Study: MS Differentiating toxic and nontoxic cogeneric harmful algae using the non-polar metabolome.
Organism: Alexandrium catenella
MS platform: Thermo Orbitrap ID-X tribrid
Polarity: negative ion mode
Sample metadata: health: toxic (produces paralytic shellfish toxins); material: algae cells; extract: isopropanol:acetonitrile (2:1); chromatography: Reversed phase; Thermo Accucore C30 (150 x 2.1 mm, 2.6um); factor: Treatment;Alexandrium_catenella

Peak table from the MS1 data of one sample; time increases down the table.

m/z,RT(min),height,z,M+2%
501.036,6.35,8.7e4,-,-
370.994,6.35,8.1e4,-,-
180.989,6.35,7.8e4,-,-
323.013,6.36,1.5e5,-,-
391.001,6.36,1.3e5,-,-
387.026,6.36,1.2e5,-,-
368.999,6.36,9.0e4,-,-
1481.895,6.37,2.4e5,1,49
1147.746,6.37,2.3e5,1,-
1972.061,6.37,1.2e5,1,48
440.998,6.37,8.4e4,-,-
1005.547,6.39,8.1e4,-,-
1259.750,6.40,1.8e5,-,-
1111.497,6.40,1.4e5,1,-
1108.588,6.40,1.4e5,1,-
1111.566,6.40,1.1e5,1,-
1193.568,6.40,9.6e4,-,-
427.021,6.40,8.9e4,-,-
1114.815,6.41,3.1e5,1,38
173.435,6.41,2.1e5,-,-
1067.581,6.41,1.7e5,-,-
1953.147,6.41,1.6e5,1,-
1161.562,6.41,1.3e5,1,-
1069.531,6.41,1.0e5,1,-
1175.578,6.41,8.9e4,-,-
1004.543,6.42,4.6e5,-,-
1028.561,6.42,3.8e5,1,44
1147.546,6.42,3.3e5,1,36
1071.715,6.42,2.3e5,1,-
1123.555,6.42,1.8e5,1,-
1175.745,6.42,1.7e5,1,-
1085.536,6.42,1.6e5,1,-
1225.574,6.42,1.1e5,1,-
216.990,6.42,1.0e5,-,-
218.989,6.42,9.4e4,-,-
833.652,6.43,4.3e5,1,16
815.626,6.43,2.5e5,1,-
1019.650,6.43,2.1e5,1,-
993.636,6.43,2.0e5,-,-
1319.817,6.43,1.5e5,-,-
1141.686,6.43,1.5e5,-,-
1066.578,6.43,1.4e5,-,-
1143.571,6.43,1.3e5,1,-
1055.561,6.43,1.2e5,-,-
1002.476,6.43,9.8e4,-,-
1020.787,6.43,9.4e4,-,-
1094.573,6.43,9.2e4,1,-
1207.584,6.43,9.0e4,-,-
232.985,6.43,8.0e4,-,-
1003.466,6.43,8.0e4,-,-
860.671,6.43,4.4e5,1,-
1260.752,6.43,1.1e5,1,-
1266.674,6.43,1.0e5,-,-
1010.561,6.43,1.0e5,-,-
1215.535,6.43,9.2e4,-,-
415.001,6.43,8.1e4,-,-
724.503,6.44,2.8e5,-,-
1826.238,6.44,1.1e5,1,95
401.005,6.44,9.2e4,-,-
1361.963,6.45,2.7e5,1,58
1581.083,6.45,2.5e5,-,-
1550.018,6.45,2.3e5,1,-
1210.006,6.45,1.9e5,-,-
1580.079,6.45,1.3e5,-,-
1407.878,6.45,1.2e5,1,-
1578.079,6.45,1.1e5,-,-
911.684,6.45,8.0e4,-,-
1044.600,6.46,3.7e5,1,26
719.532,6.46,3.3e5,-,-
159.975,6.46,1.5e5,-,-
537.018,6.46,1.3e5,-,-
1604.098,6.46,1.1e5,-,-
661.030,6.46,9.8e4,-,-
673.526,6.46,9.4e4,-,-
629.024,6.46,7.9e4,-,-
1236.021,6.47,4.9e5,1,24
656.515,6.47,4.1e5,1,-
927.469,6.47,4.0e5,1,43
1606.095,6.47,3.5e5,1,79
750.519,6.47,2.4e5,-,-
300.992,6.47,1.2e5,-,-
397.889,6.47,1.1e5,-,-
563.032,6.47,1.1e5,-,-
1235.025,6.47,1.1e5,-,-
1166.795,6.47,1.1e5,1,-
369.035,6.47,1.1e5,-,-
947.663,6.47,9.8e4,-,-
733.029,6.47,7.9e4,-,-
1455.912,6.48,2.1e5,1,64
968.692,6.48,1.9e5,-,-
629.491,6.48,1.8e5,1,-
1261.040,6.48,1.3e5,-,-
1011.715,6.48,1.3e5,1,-
719.583,6.48,1.3e5,1,-
593.082,6.48,1.1e5,-,-
1115.703,6.48,1.1e5,-,-
731.526,6.48,1.0e5,-,-
1099.726,6.48,1.0e5,-,-
1142.689,6.48,9.3e4,-,-
613.505,6.48,8.9e4,-,-
